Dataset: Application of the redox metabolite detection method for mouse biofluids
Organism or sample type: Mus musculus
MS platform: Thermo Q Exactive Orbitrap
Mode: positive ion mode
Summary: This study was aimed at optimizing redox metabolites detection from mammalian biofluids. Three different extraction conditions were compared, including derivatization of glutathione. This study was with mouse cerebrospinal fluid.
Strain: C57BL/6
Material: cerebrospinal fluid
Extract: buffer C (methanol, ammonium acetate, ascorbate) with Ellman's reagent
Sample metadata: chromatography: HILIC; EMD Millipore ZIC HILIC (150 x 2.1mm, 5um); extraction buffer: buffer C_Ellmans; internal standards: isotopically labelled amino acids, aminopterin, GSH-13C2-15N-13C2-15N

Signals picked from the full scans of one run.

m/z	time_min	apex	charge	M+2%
304.899	15.67	1.8e4	-	-
147.076	15.69	3.1e4	-	-
182.009	15.69	2.3e4	-	-
545.460	15.69	2.3e4	-	-
202.068	15.69	2.1e4	-	-
230.139	15.69	2.0e4	-	-
153.066	15.69	1.9e4	-	-
570.456	15.69	1.9e4	-	-
139.018	15.72	9.3e4	-	-
121.101	15.72	2.9e4	-	-
252.123	15.72	2.7e4	-	-
400.883	15.72	2.4e4	-	-
155.047	15.74	1.9e4	-	-
133.101	15.77	2.4e4	-	-
173.117	15.79	2.2e4	-	-
112.076	15.79	1.8e4	-	-
170.925	15.79	1.8e4	-	-
476.198	15.82	1.8e4	-	-
334.872	15.82	1.8e4	-	-
162.929	15.84	1.0e5	-	-
322.909	15.84	3.0e4	-	-
476.394	15.84	2.0e4	-	-
278.268	15.84	2.0e4	-	-
197.117	15.84	1.8e4	-	-
251.070	15.87	2.2e4	-	-
195.974	15.89	2.3e4	-	-
612.180	15.92	3.2e4	-	-
195.138	15.92	2.3e4	-	-
308.885	15.94	2.8e4	-	-
453.902	15.94	2.1e4	-	-
204.087	15.94	2.0e4	-	-
236.897	15.97	3.0e4	-	-
686.199	15.97	2.2e4	-	-
125.038	15.97	2.1e4	-	-
106.086	15.97	1.9e4	-	-
131.107	15.97	1.9e4	-	-
126.091	15.97	1.8e4	-	-
157.086	15.99	2.5e4	-	-
288.195	15.99	2.0e4	-	-
239.128	15.99	2.0e4	-	-
100.039	15.99	1.9e4	-	-
100.024	16.02	3.3e4	-	-
139.018	16.04	1.1e5	-	-
98.984	16.04	3.6e4	-	-
140.107	16.07	1.9e4	-	-
421.000	16.09	2.9e4	-	-
352.971	16.09	1.8e4	-	-
137.060	16.09	1.8e4	-	-
180.159	16.14	2.8e4	-	-
759.219	16.17	2.7e4	-	-
405.299	16.17	2.5e4	-	-
166.097	16.17	2.0e4	-	-
177.112	16.19	2.0e4	-	-
179.128	16.19	1.8e4	-	-
194.154	16.19	1.8e4	-	-
139.018	16.22	1.0e5	-	-
221.074	16.22	2.3e4	-	-
137.096	16.22	1.8e4	-	-
234.149	16.24	1.8e4	-	-
98.984	16.27	3.7e4	-	-
317.149	16.29	2.3e4	-	-
814.932	16.32	9.4e4	-	-
442.036	16.32	3.2e4	-	-
165.127	16.32	2.0e4	-	-
124.112	16.32	1.9e4	-	-
535.264	16.34	2.5e4	-	-
275.978	16.34	2.0e4	-	-
225.196	16.37	2.5e4	-	-
239.128	16.37	2.4e4	-	-
144.138	16.42	5.4e4	-	-
250.051	16.42	2.4e4	-	-
415.211	16.42	2.1e4	-	-
476.394	16.42	2.0e4	-	-
424.362	16.42	2.0e4	-	-
539.163	16.45	2.4e4	-	-
489.397	16.45	2.0e4	-	-
133.101	16.45	1.8e4	-	-
125.038	16.47	2.7e4	-	-
117.102	16.47	1.8e4	-	-
137.025	16.47	1.8e4	-	-
374.062	16.55	2.1e4	-	-
166.046	16.55	2.0e4	-	-
220.919	16.55	1.8e4	-	-
198.112	16.57	2.8e4	-	-
164.103	16.57	2.1e4	-	-
332.005	16.60	2.3e4	-	-
144.102	16.60	1.9e4	-	-
151.075	16.60	1.8e4	-	-
481.956	16.62	3.3e4	-	-
418.892	16.62	2.6e4	-	-
122.096	16.62	2.6e4	-	-
181.159	16.62	2.0e4	-	-
174.112	16.62	1.9e4	-	-
221.138	16.62	1.9e4	-	-
139.018	16.65	8.8e4	-	-
125.060	16.65	2.1e4	-	-
166.071	16.67	1.4e5	-	-
445.977	16.67	1.3e5	-	-
147.076	16.67	1.1e5	-	-
814.932	16.67	9.1e4	-	-
